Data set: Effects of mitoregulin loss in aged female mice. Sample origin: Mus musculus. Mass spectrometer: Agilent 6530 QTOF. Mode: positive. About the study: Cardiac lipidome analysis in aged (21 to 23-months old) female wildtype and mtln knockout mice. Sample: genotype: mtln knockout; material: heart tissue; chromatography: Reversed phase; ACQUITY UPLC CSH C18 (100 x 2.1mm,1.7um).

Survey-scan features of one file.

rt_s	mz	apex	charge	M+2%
275	584.030	1.0e4	3	-
275	377.267	9.6e3	1	-
275	645.629	4.3e3	-	-
275	438.272	2.5e3	2	-
275	438.523	2.0e3	2	-
275	515.330	1.9e3	-	-
276	671.645	1.5e4	1	-
276	319.299	3.3e3	-	-
276	646.653	2.7e3	-	-
276	342.334	2.4e3	-	-
277	525.901	2.5e3	-	-
277	767.614	6.3e3	1	-
277	408.380	3.6e3	1	-
277	430.368	2.7e3	1	-
277	556.456	2.6e3	-	-
278	526.391	4.9e3	-	-
278	384.315	3.6e3	-	-
278	537.372	2.3e3	-	-
278	575.372	2.0e3	-	-
278	637.468	1.8e3	2	-
279	384.786	2.7e3	-	-
280	526.872	2.2e3	-	-
280	445.638	2.2e3	-	-
280	615.456	2.1e3	2	-
281	772.464	1.2e4	1	22
281	721.357	1.1e4	1	23
281	565.303	4.8e3	1	-
281	798.482	4.8e3	1	-
281	744.433	4.8e3	1	-
281	737.329	3.2e3	1	25
281	734.806	1.8e3	3	-
282	272.221	7.5e3	1	-
282	395.256	5.3e3	-	-
282	245.176	4.5e3	-	-
282	444.404	3.9e3	1	-
282	133.050	3.1e3	-	-
282	115.039	2.8e3	-	-
282	735.574	2.6e3	-	-
282	598.463	2.4e3	-	-
282	436.341	2.1e4	1	-
282	256.227	2.0e4	1	-
282	501.463	1.3e4	1	-
282	254.212	6.1e3	-	-
282	769.562	4.8e3	1	-
282	452.313	4.3e3	1	-
282	361.268	4.0e3	-	-
282	278.210	3.1e3	-	-
282	459.415	2.5e3	-	-
282	249.206	2.0e3	-	-
283	149.023	8.8e3	1	-
283	803.540	7.3e3	1	-
283	826.610	4.8e3	-	-
283	279.161	4.3e3	1	-
283	464.374	3.4e3	-	-
283	490.394	3.3e3	-	-
283	397.294	2.8e3	-	-
283	466.461	2.7e3	-	-
283	640.412	2.1e3	1	-
283	571.433	2.1e3	-	-
283	167.033	1.8e3	-	-
283	805.526	1.8e3	-	-
284	492.405	2.2e4	1	-
284	429.241	9.4e3	1	11
284	756.505	4.6e3	1	-
284	113.131	4.5e3	-	-
284	261.137	4.4e3	-	-
284	674.927	2.0e3	2	-
285	514.484	1.9e4	1	-
285	293.320	2.1e3	-	-
286	340.286	1.4e4	2	-
286	679.563	8.7e3	1	-
286	555.510	2.5e3	1	-
286	503.327	2.2e3	-	-
286	339.343	1.9e3	-	-
287	458.421	1.0e4	1	-
287	388.342	8.1e3	1	-
287	472.438	6.4e3	-	-
287	340.785	5.2e3	2	-
287	409.277	3.7e3	1	-
287	408.382	3.3e3	1	-
287	430.369	2.8e3	-	-
287	578.378	2.2e3	-	-
287	698.341	1.6e4	1	-
287	434.320	8.6e3	2	-
287	768.421	7.4e3	1	14
287	782.438	6.9e3	1	-
287	867.628	5.4e3	1	20
287	703.297	3.1e3	1	-
287	449.321	2.9e3	-	-
288	324.326	8.1e3	1	-
289	384.775	2.5e3	2	-
289	665.546	3.5e3	1	-
289	368.426	2.8e3	-	-
289	427.283	1.9e3	-	-
290	593.404	4.5e3	1	-
290	354.337	4.4e3	-	-
290	588.446	4.4e3	1	-
290	239.222	2.7e3	-	-
291	405.302	5.3e3	-	-
291	398.326	2.9e3	-	-
291	476.070	1.9e3	-	-
291	577.510	1.9e3	1	-
291	356.351	1.8e3	-	-
292	317.145	6.5e3	1	-
292	728.495	3.5e3	-	-
292	570.448	1.8e3	-	-
292	767.614	1.3e4	1	15
292	384.312	1.0e4	-	-
292	489.873	2.3e3	1	-
292	173.078	2.0e3	-	-
293	490.381	1.8e3	-	-
294	405.296	4.0e3	-	-
294	331.160	3.7e3	1	-
294	643.293	1.8e4	1	8
294	826.583	1.7e4	1	18
294	840.597	7.0e3	1	19
294	684.467	4.0e3	1	20
294	761.462	3.4e3	1	-
294	795.576	3.0e3	1	-
294	812.567	2.3e3	1	-
294	694.402	2.0e3	-	-
295	638.337	2.8e4	1	-
295	621.311	6.0e3	1	-
295	659.266	3.5e3	1	-
295	526.392	3.4e3	-	-
295	793.507	2.0e3	1	-
296	788.538	2.4e3	1	-
296	225.132	1.9e3	-	-
296	950.636	1.8e3	-	-
297	422.398	3.2e3	1	-
297	444.382	2.2e3	1	-
297	545.329	4.8e3	2	-
297	225.209	3.9e3	-	-
297	580.434	2.7e3	1	-
297	546.858	1.9e3	-	-
297	211.192	1.8e3	-	-
298	544.331	6.1e3	2	-
298	628.477	4.6e3	1	-
298	560.424	4.5e3	-	-
298	574.437	3.4e3	1	-
298	823.564	3.3e3	-	-
298	263.179	3.0e3	-	-
298	473.319	2.9e3	-	-
298	1087.649	2.5e3	1	102
298	417.295	2.4e3	-	-
298	526.864	2.2e3	-	-
299	303.129	4.0e3	-	-
299	612.484	5.0e3	1	-
299	398.328	3.4e3	-	-
299	575.901	2.9e3	-	-
299	423.324	2.7e3	-	-
299	509.322	2.2e3	2	-
299	430.420	1.9e3	-	-
300	1017.130	2.7e3	2	-
300	111.117	1.9e3	-	-
301	678.424	5.0e3	3	-
301	509.069	1.9e3	2	-
302	822.563	5.2e3	-	-
302	606.439	2.5e3	1	-
302	406.308	1.9e3	-	-
302	368.352	7.2e3	1	-
302	390.333	6.6e3	-	-
302	717.690	4.0e3	1	-
302	757.678	3.0e3	1	-
302	374.359	2.3e3	-	-
302	384.776	2.1e3	-	-
303	576.416	1.1e4	1	-
303	506.339	6.2e3	1	-
303	307.336	3.3e3	-	-
303	462.290	2.8e3	1	-
303	445.262	2.4e3	-	-
304	427.253	1.3e4	1	20
304	590.433	1.1e4	1	13
304	467.244	8.2e3	1	19
304	489.312	6.4e3	-	-
304	502.317	6.0e3	1	-
304	385.366	2.9e3	1	-
304	745.567	2.1e3	-	-
304	420.322	2.0e3	-	-
304	367.355	2.0e3	-	-
304	578.388	1.9e3	-	-
304	476.326	5.0e3	-	-
304	702.213	4.4e3	1	52
304	546.407	4.3e3	-	-
305	642.437	6.9e3	1	16
305	712.511	4.2e3	1	-
305	562.409	3.0e3	-	-
305	516.334	2.3e3	-	-
305	544.431	2.1e3	-	-
305	889.501	2.1e3	1	-
306	698.483	1.9e3	1	-
307	623.645	4.4e3	1	-
307	441.299	3.1e3	-	-
307	422.398	3.4e3	1	-
307	444.381	3.0e3	-	-
307	694.467	2.5e3	1	-
309	437.194	7.7e3	1	-
309	425.446	3.9e3	-	-
309	687.675	1.9e3	-	-
309	884.544	1.2e4	1	19
309	749.603	2.4e3	1	-
309	867.541	2.4e3	1	-
310	319.336	1.4e4	1	-
310	716.691	5.5e3	1	21
311	321.316	7.4e3	1	-
311	680.685	4.7e3	-	-
311	140.068	4.6e3	-	-
311	343.349	4.2e3	-	-
311	693.386	3.4e3	-	-
311	376.298	3.2e3	1	-
311	767.614	6.7e3	1	-
311	1006.661	5.0e3	1	44
311	1019.018	4.7e3	1	28
312	566.442	1.2e4	1	10
312	860.545	3.8e3	1	24
312	302.305	2.5e3	-	-
312	384.315	2.0e3	-	-
312	824.565	1.9e3	1	-
313	419.323	1.6e4	1	9
313	866.573	1.9e3	-	-
313	484.330	1.8e3	2	-
314	526.379	2.8e3	-	-
314	385.331	8.2e3	1	8
314	506.420	3.4e3	1	-
314	100.112	2.9e3	-	-
314	525.901	2.1e3	-	-
315	472.436	1.8e3	-	-
316	362.301	4.0e3	-	-
316	606.473	2.2e3	1	-
316	736.448	3.0e3	1	-
316	666.370	2.7e3	1	-
317	436.415	6.6e3	1	-
317	458.398	4.4e3	-	-
317	656.483	4.4e3	1	-
317	502.319	4.3e3	-	-
317	408.313	2.1e3	1	-
317	757.598	2.1e3	-	-
317	672.437	2.1e3	-	-
317	537.536	1.8e3	1	-
318	836.545	1.1e4	1	21
318	743.588	2.5e3	1	-
318	841.502	2.3e3	1	-
318	819.521	2.2e3	1	28
318	520.435	2.0e3	1	-
318	523.519	1.9e3	1	-
319	441.299	4.8e3	-	-
319	826.541	3.2e3	1	-
319	526.369	2.5e3	-	-
319	413.268	2.5e3	-	-
319	442.302	2.3e3	1	-
319	225.132	2.1e3	-	-
320	321.351	2.6e3	-	-
321	694.468	2.1e4	1	14
321	764.546	1.0e4	1	-
321	421.363	7.1e3	1	-
321	778.562	4.4e3	1	25
321	407.314	3.4e3	-	-
321	431.309	1.9e3	-	-
322	481.874	8.8e3	2	-
322	698.483	3.6e3	-	-
322	795.644	3.5e3	1	21
322	398.329	2.7e3	2	-
322	962.736	2.3e3	1	-
322	454.427	1.9e3	1	-
322	699.476	1.8e3	-	-
323	578.377	1.8e3	-	-
324	934.640	1.8e4	1	21
324	939.595	1.1e4	1	21
324	955.569	9.9e3	1	24
324	240.151	1.9e3	-	-
324	773.816	1.9e3	-	-
324	384.774	2.0e3	-	-
326	575.907	4.6e3	2	-
326	685.918	3.6e3	2	-
326	124.087	2.1e3	-	-
327	217.105	4.8e3	-	-
327	303.129	4.8e3	1	-
328	118.086	2.3e4	-	-
328	547.518	2.8e3	1	-
329	436.415	6.2e3	1	-
329	458.396	5.7e3	-	-
329	587.513	2.3e3	1	-
329	433.365	1.3e4	-	-
329	333.351	2.9e3	1	-
329	523.520	2.6e3	1	-
329	537.536	2.3e3	1	-
329	227.204	2.0e3	-	-
330	536.310	4.4e3	1	27
330	557.237	2.7e3	1	37
330	427.256	1.8e3	-	-
331	541.263	1.6e4	1	22
331	336.263	6.5e3	3	-
331	222.112	5.3e3	-	-
331	526.396	5.0e3	-	-
331	519.281	2.4e3	1	29
331	1050.793	2.2e3	1	23
331	526.890	1.9e3	-	-
331	187.060	1.8e3	-	-
331	670.469	2.2e4	1	-
331	1006.768	2.0e4	1	21
331	740.547	1.1e4	1	14
331	354.302	9.1e3	2	-
331	525.902	6.4e3	-	-
331	707.595	5.9e3	1	14
331	754.563	4.3e3	1	-
331	539.914	2.4e3	-	-
331	675.426	2.3e3	1	-
332	788.543	5.2e3	1	22
332	771.518	2.0e3	1	-
333	554.442	5.7e3	1	-
333	131.162	4.0e3	-	-
333	399.345	2.1e3	-	-
333	421.330	1.9e3	-	-
334	261.131	4.4e3	1	-
334	340.353	2.0e3	-	-
334	495.349	1.9e3	1	-
334	665.140	1.8e3	1	-
334	352.357	5.3e3	1	-
334	356.351	1.9e3	-	-
335	350.342	6.0e3	1	-
335	494.494	2.1e3	1	-
336	852.555	9.1e3	1	22
336	448.338	6.0e3	2	-
336	895.662	3.3e3	1	-
336	801.553	2.4e4	1	24
336	822.484	1.5e4	1	26
336	850.592	3.5e3	1	-
336	693.577	2.4e3	1	-
337	696.484	1.5e4	1	13
337	766.560	7.8e3	1	17
337	331.160	4.3e3	-	-
337	780.575	3.0e3	1	-
338	239.223	3.4e3	1	-
338	434.320	1.3e4	2	-
338	317.145	7.1e3	1	-
339	867.629	2.0e4	1	17
339	227.205	1.8e3	-	-
340	211.193	2.0e3	-	-
341	756.525	2.2e3	1	-
341	225.209	3.9e3	-	-
342	795.646	9.3e3	-	-
342	398.327	6.6e3	2	-
343	496.473	1.1e4	1	9
343	776.233	3.5e3	1	70
343	879.535	1.9e3	-	-
343	117.147	2.7e4	-	-
343	850.561	5.0e3	1	-
344	1006.766	2.5e4	1	23
344	186.058	1.1e4	-	-
344	336.263	5.7e3	3	-
344	491.341	1.8e3	2	-
345	608.465	3.6e3	1	-
345	242.284	2.2e3	-	-
346	712.500	2.9e3	1	24
346	717.508	1.9e3	1	-
347	958.595	8.7e3	1	23
347	822.562	3.6e3	-	-
348	888.518	2.0e4	1	19
348	726.531	1.2e4	1	21
348	675.425	4.8e3	1	19
348	972.610	4.4e3	1	32
348	838.560	4.4e3	1	23
348	653.442	5.5e3	1	16
349	691.399	2.6e3	1	-
350	656.512	3.2e3	1	-
351	378.373	2.1e3	1	-
351	717.494	1.8e3	-	-
351	540.405	3.2e3	-	-
351	525.901	2.6e3	-	-
351	893.474	2.1e3	1	-
352	675.544	8.1e3	1	11
352	526.385	2.2e3	-	-
352	849.611	1.9e3	-	-
353	786.508	1.5e4	1	-
353	724.524	3.3e3	-	-
353	816.554	2.9e3	-	-
353	469.331	2.8e3	-	-
353	225.131	2.0e3	-	-
353	752.553	1.0e4	1	-
353	900.553	9.1e3	1	-
353	894.596	4.5e3	1	27
353	701.440	3.6e3	1	-
353	827.530	3.3e3	-	-
353	679.458	2.5e3	-	-
353	796.555	2.4e3	1	32
353	725.511	2.2e3	-	-
353	634.441	2.1e3	-	-
354	104.134	4.3e3	-	-
354	447.350	3.6e3	-	-
354	717.419	2.5e3	1	-
356	850.582	5.7e3	1	30
356	623.466	4.2e3	2	-
356	415.981	1.9e3	3	-
356	869.611	2.0e3	1	-
356	791.549	1.8e3	-	-
357	800.521	1.1e4	1	-
357	526.365	2.0e3	-	-
357	762.539	1.9e3	1	-
358	449.396	1.5e4	1	-
358	990.667	3.0e3	1	29
